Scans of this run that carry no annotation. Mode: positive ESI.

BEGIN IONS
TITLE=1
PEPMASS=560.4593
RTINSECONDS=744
267.172 14
308.034 14
365.279 12
375.243 12
383.282 14
391.274 43
392.271 15
393.261 31
399.395 15
401.313 25
409.240 31
410.283 21
427.274 89
428.289 28
516.385 14
541.417 13
542.285 100
543.308 52
END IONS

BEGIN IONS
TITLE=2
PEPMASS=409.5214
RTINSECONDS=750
123.078 5
175.065 6
199.046 6
209.082 4
211.116 69
212.077 12
213.094 6
245.088 6
251.158 16
254.091 5
265.116 6
267.143 7
269.115 100
270.162 14
281.189 5
285.077 6
351.233 5
391.288 25
END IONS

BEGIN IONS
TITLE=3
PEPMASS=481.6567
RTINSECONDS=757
310.092 3
355.198 100
356.209 17
407.181 3
453.338 45
462.179 2
END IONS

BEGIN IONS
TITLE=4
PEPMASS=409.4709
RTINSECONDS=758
173.066 12
185.100 10
199.071 13
211.105 73
212.188 15
251.152 28
267.067 17
269.169 100
270.193 23
283.205 16
284.111 16
285.123 25
321.136 11
381.271 15
390.179 19
391.256 71
392.196 22
393.291 16
END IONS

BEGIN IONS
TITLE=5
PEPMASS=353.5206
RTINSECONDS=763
103.079 9
130.021 4
135.053 6
194.978 4
215.178 7
221.009 8
243.147 6
251.084 5
255.928 4
283.178 4
291.084 4
293.174 8
311.074 11
317.365 5
322.834 4
332.179 12
334.141 100
335.099 11
END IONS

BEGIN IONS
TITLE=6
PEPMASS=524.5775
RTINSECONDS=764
313.274 100
314.258 19
319.209 12
327.125 18
329.198 10
357.714 13
359.194 62
359.660 18
360.198 18
360.684 11
381.225 8
435.379 10
468.260 11
479.264 31
506.311 19
507.298 19
508.336 21
513.772 10
END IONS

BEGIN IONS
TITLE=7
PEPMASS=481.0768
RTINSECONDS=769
283.192 10
303.080 5
318.070 5
334.012 9
355.194 58
356.290 13
357.259 10
433.257 38
434.219 12
435.340 7
443.232 41
444.181 16
451.333 8
453.304 6
461.215 100
462.227 34
463.275 16
464.237 6
END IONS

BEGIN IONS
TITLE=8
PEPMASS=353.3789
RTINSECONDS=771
170.084 17
174.946 9
179.084 9
189.209 9
240.065 9
266.088 10
273.241 9
286.147 9
290.178 10
317.277 20
332.205 28
333.294 32
334.128 100
335.120 29
335.332 24
336.257 9
337.230 20
340.115 9
END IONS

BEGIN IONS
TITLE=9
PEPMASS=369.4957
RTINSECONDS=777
227.076 29
228.176 41
243.076 29
252.991 22
269.272 21
282.110 23
322.073 52
324.310 77
325.337 36
327.057 86
336.154 28
345.112 72
346.995 19
349.361 19
350.151 29
350.371 24
351.229 100
352.419 27
END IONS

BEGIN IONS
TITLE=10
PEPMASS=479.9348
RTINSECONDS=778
283.280 24
334.119 54
335.110 25
355.225 100
356.203 20
371.213 31
401.192 43
408.241 19
423.278 52
433.208 88
434.245 19
443.223 37
449.254 23
460.433 27
461.271 82
462.132 33
463.259 85
478.375 39
END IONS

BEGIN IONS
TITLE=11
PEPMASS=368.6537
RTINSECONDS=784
123.022 24
151.041 15
159.107 15
225.141 24
227.137 100
228.145 80
229.135 57
239.179 21
243.236 27
261.055 16
307.773 15
321.248 47
322.057 32
326.089 15
339.776 15
344.085 20
348.907 15
349.195 48
END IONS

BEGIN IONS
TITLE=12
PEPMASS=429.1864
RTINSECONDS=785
189.101 7
283.106 8
285.185 26
286.233 7
311.310 10
313.252 8
315.172 16
347.128 32
353.105 10
365.267 8
383.242 13
387.072 14
391.311 13
393.294 15
409.298 100
410.296 46
411.284 69
427.379 28
END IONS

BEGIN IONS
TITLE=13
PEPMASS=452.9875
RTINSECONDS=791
172.224 5
184.167 5
281.141 3
295.038 4
309.218 4
310.321 13
311.296 3
312.386 100
313.348 23
325.052 3
410.171 3
411.178 16
413.198 8
431.410 3
432.203 3
433.166 5
433.921 6
436.427 4
END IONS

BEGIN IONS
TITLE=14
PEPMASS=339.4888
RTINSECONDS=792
153.036 5
167.108 5
171.130 6
185.144 10
191.092 6
195.166 6
205.148 5
213.088 5
219.116 6
223.199 7
227.140 8
241.149 10
255.194 11
269.153 7
303.277 41
304.263 7
321.274 100
322.307 21
END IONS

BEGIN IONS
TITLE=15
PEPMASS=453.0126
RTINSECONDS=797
184.220 7
309.146 3
310.324 9
312.372 100
313.346 23
325.156 3
365.867 2
411.190 6
412.188 3
413.162 8
433.206 2
435.267 7
436.288 2
END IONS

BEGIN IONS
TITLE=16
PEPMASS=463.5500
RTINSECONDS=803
338.281 2
355.226 100
356.185 20
357.106 2
421.285 2
422.177 3
444.241 8
445.237 10
446.260 5
447.214 3
END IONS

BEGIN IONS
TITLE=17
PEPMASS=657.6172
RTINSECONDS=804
267.053 5
287.088 7
319.146 11
331.201 12
349.219 7
375.181 100
376.150 19
393.168 4
485.241 4
569.355 11
587.022 5
619.250 4
623.412 4
632.817 7
633.243 4
637.997 3
638.245 4
639.430 10
END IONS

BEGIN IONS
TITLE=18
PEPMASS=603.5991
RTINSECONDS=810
239.066 3
309.048 2
431.174 3
483.356 100
483.739 2
484.304 28
485.351 6
493.179 10
499.245 4
499.457 2
523.377 19
524.340 7
561.243 3
567.298 2
568.442 3
584.372 2
585.284 5
587.227 2
END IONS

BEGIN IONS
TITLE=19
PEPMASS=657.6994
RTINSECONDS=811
319.190 17
331.183 15
339.105 8
373.172 8
375.139 100
376.179 23
402.304 7
447.285 19
511.160 8
544.334 8
561.284 9
579.242 15
593.533 7
602.276 9
619.376 11
621.315 11
639.374 10
640.397 20
END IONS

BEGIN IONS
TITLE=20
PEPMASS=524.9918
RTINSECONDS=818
181.025 5
211.081 15
267.058 11
327.111 6
365.292 20
381.194 7
403.273 17
404.296 5
463.287 100
464.299 22
465.306 4
467.134 5
477.364 4
480.326 5
483.266 4
505.402 11
506.332 6
515.211 5
END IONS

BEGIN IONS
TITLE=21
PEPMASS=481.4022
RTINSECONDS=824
283.109 24
336.165 5
339.296 6
340.290 7
341.289 4
355.183 100
356.229 25
397.372 4
404.269 4
405.003 4
437.425 5
447.367 4
461.352 11
462.277 9
463.410 15
464.290 8
465.202 10
479.481 6
END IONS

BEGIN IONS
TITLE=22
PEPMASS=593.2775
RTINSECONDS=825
313.066 100
314.089 15
341.300 10
411.310 4
412.163 2
413.258 3
447.272 9
463.247 7
477.234 4
558.476 2
574.289 6
574.491 2
575.459 6
576.333 4
END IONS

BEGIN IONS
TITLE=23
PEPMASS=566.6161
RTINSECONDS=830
266.877 5
341.312 84
342.308 30
385.757 8
386.237 10
386.737 9
387.243 100
387.727 45
388.182 34
388.709 19
389.134 4
409.693 5
414.942 4
416.330 4
507.228 10
508.204 5
509.203 6
548.597 6
END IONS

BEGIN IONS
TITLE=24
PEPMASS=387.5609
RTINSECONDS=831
215.834 3
233.038 3
237.132 5
239.115 3
241.019 7
242.959 8
246.935 5
248.967 6
249.074 2
254.104 16
267.119 5
268.251 3
302.965 4
317.206 4
319.398 3
341.308 100
342.246 28
368.349 4
END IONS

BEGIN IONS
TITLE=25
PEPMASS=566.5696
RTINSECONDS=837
282.256 16
298.358 36
312.333 57
341.345 38
342.369 16
356.877 17
387.262 37
387.730 21
388.249 32
453.285 16
493.295 25
507.377 19
547.434 51
548.501 100
549.008 16
549.480 72
551.300 27
564.624 33
END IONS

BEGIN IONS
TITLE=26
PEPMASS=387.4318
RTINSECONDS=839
147.084 7
164.998 10
211.110 9
240.983 13
242.210 10
249.166 12
275.157 10
287.036 11
288.898 8
297.175 7
317.272 7
324.396 9
329.087 7
341.302 100
352.303 9
369.161 10
369.379 8
377.462 12
END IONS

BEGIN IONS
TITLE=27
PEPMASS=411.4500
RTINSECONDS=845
173.163 11
175.062 11
191.067 17
205.133 12
231.090 12
243.151 13
267.157 12
269.200 46
271.119 23
283.143 11
285.151 100
286.120 14
287.124 70
288.068 11
323.159 16
341.225 49
353.141 12
393.301 42
END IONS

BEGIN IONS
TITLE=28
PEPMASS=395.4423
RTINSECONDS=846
241.161 10
251.159 31
253.196 11
265.121 8
269.187 34
270.133 11
283.179 14
293.203 44
294.221 12
297.188 7
307.298 14
308.184 7
311.151 85
312.245 17
325.231 9
335.237 7
377.297 100
378.341 26
END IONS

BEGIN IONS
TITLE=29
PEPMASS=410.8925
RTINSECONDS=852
161.054 6
189.035 15
203.037 7
229.057 8
267.121 10
269.104 10
283.122 30
284.154 14
285.129 100
286.138 21
287.121 8
295.178 6
307.168 6
321.188 13
325.170 6
339.190 44
340.203 14
391.299 11
END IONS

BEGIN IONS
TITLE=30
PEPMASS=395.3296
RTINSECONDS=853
189.171 14
213.159 18
249.127 15
251.104 32
253.143 67
267.088 15
268.119 16
269.164 80
293.165 57
307.178 23
311.232 94
325.188 23
335.255 21
349.194 21
375.317 49
376.351 19
377.286 100
378.226 14
END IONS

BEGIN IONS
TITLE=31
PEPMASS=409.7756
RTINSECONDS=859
189.015 30
190.192 23
215.109 22
217.113 25
283.178 57
284.094 22
285.149 100
286.163 27
296.171 48
297.114 17
307.222 16
313.138 27
321.152 17
339.190 50
341.284 24
353.206 20
391.359 91
392.323 44
END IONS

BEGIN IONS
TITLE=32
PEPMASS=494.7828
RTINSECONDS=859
242.267 20
243.238 4
268.268 4
270.289 100
271.312 17
298.330 23
476.353 2
END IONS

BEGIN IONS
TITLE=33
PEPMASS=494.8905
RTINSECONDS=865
242.272 15
243.263 8
255.072 6
259.242 4
268.268 7
269.202 4
270.316 100
282.984 4
298.302 33
353.226 5
367.209 4
381.021 4
411.101 5
433.330 5
453.060 7
465.392 4
475.264 11
477.395 5
END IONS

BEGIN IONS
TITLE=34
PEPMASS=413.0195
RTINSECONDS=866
161.059 5
174.961 5
188.969 21
195.012 5
257.033 7
272.988 8
283.219 7
285.177 7
301.142 100
302.149 8
315.174 5
325.196 5
383.113 6
383.283 5
393.319 35
394.285 13
395.309 13
400.972 9
END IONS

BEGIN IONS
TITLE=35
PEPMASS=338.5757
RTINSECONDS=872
109.011 6
111.040 5
121.085 8
149.096 16
163.142 8
177.113 5
184.116 6
191.178 6
198.188 5
219.105 7
226.120 7
247.299 11
254.211 13
268.266 7
303.263 92
304.259 31
321.292 100
322.303 17
END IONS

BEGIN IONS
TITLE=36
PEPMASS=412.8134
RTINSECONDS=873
173.075 6
175.162 5
188.970 9
251.164 8
259.139 4
268.119 9
269.195 7
285.075 4
287.203 6
301.100 20
307.961 4
309.133 6
335.302 7
375.278 8
387.178 4
393.262 100
394.265 27
395.279 11
END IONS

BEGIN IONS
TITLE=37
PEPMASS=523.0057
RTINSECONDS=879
268.250 6
270.283 70
271.235 18
272.304 4
298.316 100
298.807 3
299.118 6
299.368 16
300.366 2
326.397 2
467.366 3
482.211 3
END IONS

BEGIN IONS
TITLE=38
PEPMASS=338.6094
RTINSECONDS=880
107.099 7
109.090 10
111.153 7
123.083 11
128.096 7
135.113 8
149.151 7
151.086 8
163.136 9
177.173 9
191.109 7
240.200 9
268.219 9
303.294 100
304.273 29
321.260 90
322.187 10
322.372 8
END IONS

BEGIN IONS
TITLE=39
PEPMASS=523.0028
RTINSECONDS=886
192.959 4
268.235 10
270.279 100
283.094 8
299.348 31
325.147 4
353.022 5
382.250 9
393.803 4
463.117 4
464.333 4
465.378 10
476.897 4
479.280 11
481.262 5
500.936 7
503.313 6
505.175 4
END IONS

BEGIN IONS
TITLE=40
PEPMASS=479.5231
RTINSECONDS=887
197.086 100
198.041 7
222.210 13
255.035 7
267.274 7
308.897 17
311.084 6
336.303 6
353.172 6
396.389 8
397.022 6
420.220 9
428.126 9
432.741 8
435.230 10
460.354 8
462.245 12
462.462 6
END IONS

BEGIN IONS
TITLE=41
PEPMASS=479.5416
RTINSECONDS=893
197.065 54
198.072 12
236.960 15
239.066 11
287.179 12
311.073 11
349.972 17
369.134 100
386.709 10
391.258 12
405.391 16
406.351 12
421.301 15
435.094 13
460.464 12
461.031 18
461.399 44
463.272 10
END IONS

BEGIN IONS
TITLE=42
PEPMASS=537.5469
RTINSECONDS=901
197.067 16
213.099 11
255.131 100
256.123 9
END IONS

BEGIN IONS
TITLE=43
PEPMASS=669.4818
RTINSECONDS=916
315.063 18
316.007 9
329.143 20
333.085 15
333.234 6
371.263 27
387.246 31
427.217 11
429.271 85
445.262 67
446.223 12
557.332 100
558.352 24
575.357 16
631.354 9
633.410 6
651.245 7
667.431 9
END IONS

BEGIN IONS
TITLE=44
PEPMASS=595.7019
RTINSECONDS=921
213.123 4
255.157 27
256.165 3
271.122 16
272.063 3
313.139 100
314.144 12
END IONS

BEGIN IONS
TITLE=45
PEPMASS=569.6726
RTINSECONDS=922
213.072 4
255.099 33
271.190 15
272.134 3
312.271 18
313.194 100
314.179 14
315.121 3
326.263 4
355.128 5
371.144 7
400.230 4
426.210 3
430.210 3
481.128 3
550.310 3
551.422 3
553.367 3
END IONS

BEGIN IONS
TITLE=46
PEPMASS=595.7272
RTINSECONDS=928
213.027 4
255.121 34
256.244 2
271.103 19
272.162 2
313.173 100
314.230 16
END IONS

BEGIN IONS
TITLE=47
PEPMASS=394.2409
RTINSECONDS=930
134.099 100
135.092 11
173.071 3
252.096 3
282.201 8
308.172 3
322.256 35
323.244 38
324.292 6
END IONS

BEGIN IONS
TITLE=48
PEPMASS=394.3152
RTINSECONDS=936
134.088 44
135.036 6
199.077 10
211.106 14
225.088 6
251.090 7
253.119 5
267.111 20
268.111 100
269.137 51
270.197 7
309.116 7
322.177 10
323.242 25
324.269 7
335.297 13
336.265 7
375.344 5
END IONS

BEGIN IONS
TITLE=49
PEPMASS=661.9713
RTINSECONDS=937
405.168 37
406.207 9
467.338 4
489.333 100
490.309 32
491.418 4
END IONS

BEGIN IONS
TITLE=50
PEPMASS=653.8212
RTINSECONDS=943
271.126 11
313.152 34
314.163 4
329.161 18
330.173 3
371.186 100
372.242 15
END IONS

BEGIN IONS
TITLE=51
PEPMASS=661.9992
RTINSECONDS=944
335.981 4
337.210 3
405.216 23
406.149 8
467.366 4
481.201 7
489.339 84
490.347 16
495.256 76
549.277 5
551.309 100
552.039 5
591.334 3
607.343 59
625.430 5
643.499 6
652.834 3
662.000 3
END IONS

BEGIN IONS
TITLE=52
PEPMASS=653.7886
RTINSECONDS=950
271.100 12
313.152 40
314.159 9
317.218 2
329.187 25
330.190 3
371.229 100
372.220 19
373.127 2
END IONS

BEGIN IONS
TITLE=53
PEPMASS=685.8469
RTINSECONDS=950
342.772 30
381.116 29
383.053 18
387.317 24
405.147 25
428.459 17
428.965 15
429.238 100
467.341 16
489.412 23
514.352 45
531.366 20
539.242 16
564.744 28
611.428 29
617.430 55
650.087 18
668.553 47
END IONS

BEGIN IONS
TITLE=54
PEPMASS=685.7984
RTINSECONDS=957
271.053 4
328.115 4
329.183 14
371.245 35
372.158 4
387.077 30
388.142 6
409.881 4
429.236 100
430.325 20
431.219 4
473.553 4
547.267 4
616.443 5
630.429 4
649.553 6
680.929 6
682.459 5
END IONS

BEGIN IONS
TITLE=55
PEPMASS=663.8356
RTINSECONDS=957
495.271 24
496.251 19
497.285 4
551.327 79
551.968 5
552.303 34
553.303 6
607.317 100
608.290 32
609.318 3
END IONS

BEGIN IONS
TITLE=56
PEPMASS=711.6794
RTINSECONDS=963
313.147 3
329.182 12
330.148 2
371.184 37
372.240 5
387.184 21
388.215 6
429.263 100
430.241 15
431.293 4
664.415 3
665.384 4
END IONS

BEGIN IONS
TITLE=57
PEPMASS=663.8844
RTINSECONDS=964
336.136 2
495.261 23
496.273 8
497.216 3
551.298 75
551.829 3
552.269 25
553.324 9
607.304 100
608.257 20
608.678 3
609.320 4
END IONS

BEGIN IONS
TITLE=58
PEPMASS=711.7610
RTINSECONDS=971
329.186 13
371.204 30
372.196 7
387.222 21
388.195 5
429.265 100
430.256 19
431.290 3
665.424 3
END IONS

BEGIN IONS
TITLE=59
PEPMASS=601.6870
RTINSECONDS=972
349.173 100
350.155 15
459.306 13
460.428 7
471.279 3
472.270 4
473.336 4
487.424 2
507.465 3
531.349 6
532.363 2
532.711 3
534.305 2
545.373 7
546.400 2
557.311 3
592.147 3
599.525 3
END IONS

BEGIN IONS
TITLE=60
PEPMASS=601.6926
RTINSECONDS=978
311.206 5
349.137 100
350.224 17
364.711 5
371.209 7
429.193 12
432.759 6
451.358 5
459.254 5
487.255 5
516.343 5
522.866 5
531.425 6
532.233 4
533.329 5
545.420 6
557.371 5
582.397 5
END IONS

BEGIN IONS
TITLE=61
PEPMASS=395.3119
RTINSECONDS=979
134.122 100
135.096 15
173.137 14
251.189 22
268.146 60
269.179 47
282.153 18
283.190 15
311.153 19
322.197 40
323.268 71
324.219 15
335.293 16
348.220 31
349.225 27
375.244 17
377.000 13
377.250 51
END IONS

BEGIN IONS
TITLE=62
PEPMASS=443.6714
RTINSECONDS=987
226.881 19
246.118 7
261.074 100
262.070 14
271.138 7
306.845 39
308.783 44
337.173 9
345.207 10
373.984 7
374.726 11
375.810 7
398.182 8
400.350 7
410.706 13
425.146 12
427.253 21
438.522 9
END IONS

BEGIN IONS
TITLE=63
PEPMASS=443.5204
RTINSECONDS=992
148.947 10
158.990 11
226.905 32
227.904 8
244.178 11
261.107 100
262.129 26
283.236 9
301.115 13
306.806 89
308.782 58
314.957 8
339.209 10
374.702 19
397.182 16
399.192 8
425.122 19
427.149 17
END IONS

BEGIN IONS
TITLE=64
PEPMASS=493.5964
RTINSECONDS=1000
269.056 12
381.219 100
382.275 23
383.284 3
END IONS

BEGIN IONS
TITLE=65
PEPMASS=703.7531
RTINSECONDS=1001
263.148 19
264.164 4
285.048 4
419.180 68
420.112 19
431.750 4
435.353 4
569.353 100
570.295 30
571.303 6
684.414 10
685.459 7
691.164 4
691.898 5
696.647 4
699.066 6
699.546 20
701.386 4
END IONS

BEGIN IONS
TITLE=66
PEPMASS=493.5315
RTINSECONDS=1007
201.116 3
252.060 4
259.098 5
264.160 4
269.103 16
324.796 5
339.157 4
381.247 100
382.180 16
422.273 3
425.091 4
447.192 4
472.430 6
473.971 3
474.307 4
475.398 5
476.287 5
483.804 4
END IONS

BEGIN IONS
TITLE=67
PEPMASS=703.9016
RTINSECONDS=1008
237.897 19
337.291 24
379.897 12
382.241 16
403.147 12
419.156 96
420.144 32
431.710 19
435.349 13
545.303 12
569.332 100
569.868 14
570.320 26
579.389 12
624.054 12
635.268 15
684.459 16
685.457 15
END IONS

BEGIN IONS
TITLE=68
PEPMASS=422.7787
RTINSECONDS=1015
134.098 24
135.127 3
148.103 12
149.038 2
162.072 3
195.102 7
296.210 7
322.234 13
323.241 4
336.248 100
337.279 39
338.239 6
350.273 12
351.316 9
377.146 4
END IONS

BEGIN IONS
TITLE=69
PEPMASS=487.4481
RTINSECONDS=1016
162.985 12
296.209 11
305.098 100
315.172 11
339.074 13
345.119 21
355.220 10
361.158 9
371.015 9
400.147 9
413.134 19
414.210 11
443.245 13
467.237 19
468.283 23
469.294 18
471.262 12
485.356 17
END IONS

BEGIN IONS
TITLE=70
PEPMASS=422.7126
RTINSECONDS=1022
120.110 3
134.076 10
148.097 9
162.124 3
195.081 6
296.300 5
322.217 13
323.259 3
336.259 100
337.258 29
338.241 6
350.288 12
351.250 5
352.256 3
352.796 4
365.196 3
377.240 3
END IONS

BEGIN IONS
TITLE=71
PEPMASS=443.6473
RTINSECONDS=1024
226.883 31
261.104 100
262.088 9
275.856 8
285.084 7
300.177 13
306.812 94
308.781 32
316.106 8
344.170 9
356.412 11
368.197 11
374.667 8
380.322 10
398.724 7
399.203 10
402.934 10
426.260 27
END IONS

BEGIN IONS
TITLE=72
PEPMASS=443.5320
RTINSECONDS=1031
216.794 14
226.861 20
260.727 23
261.089 100
275.167 10
295.023 18
306.820 62
308.773 59
311.180 11
316.137 10
357.077 15
374.710 25
376.775 25
397.186 28
402.118 12
425.116 12
426.192 12
427.280 16
END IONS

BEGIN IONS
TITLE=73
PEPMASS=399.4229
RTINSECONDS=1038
147.049 43
217.050 100
232.046 31
256.222 22
283.301 39
298.908 37
299.164 23
311.277 23
327.364 39
328.326 40
332.796 26
377.241 27
377.667 25
378.775 34
381.339 36
382.398 22
384.207 33
397.300 22
END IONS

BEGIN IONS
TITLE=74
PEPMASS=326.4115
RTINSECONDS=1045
141.053 3
149.022 3
158.964 14
175.066 3
184.152 5
185.828 4
186.198 100
187.223 10
222.751 3
226.992 4
261.272 5
269.033 6
272.178 2
278.733 3
280.836 3
282.133 4
307.252 3
308.267 2
END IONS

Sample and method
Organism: Fungi
Instrument: amaZon X
Preparation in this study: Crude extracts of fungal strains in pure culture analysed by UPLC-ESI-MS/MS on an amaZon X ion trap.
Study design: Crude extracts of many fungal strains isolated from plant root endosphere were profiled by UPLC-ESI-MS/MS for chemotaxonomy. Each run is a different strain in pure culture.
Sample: setting: root endosphere isolate; method: UPLC-ESI-MS/MS, amaZon X; material: crude extract of pure fungal culture
Data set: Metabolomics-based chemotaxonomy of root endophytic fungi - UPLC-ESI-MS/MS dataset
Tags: Endophytes, Fungi
Repository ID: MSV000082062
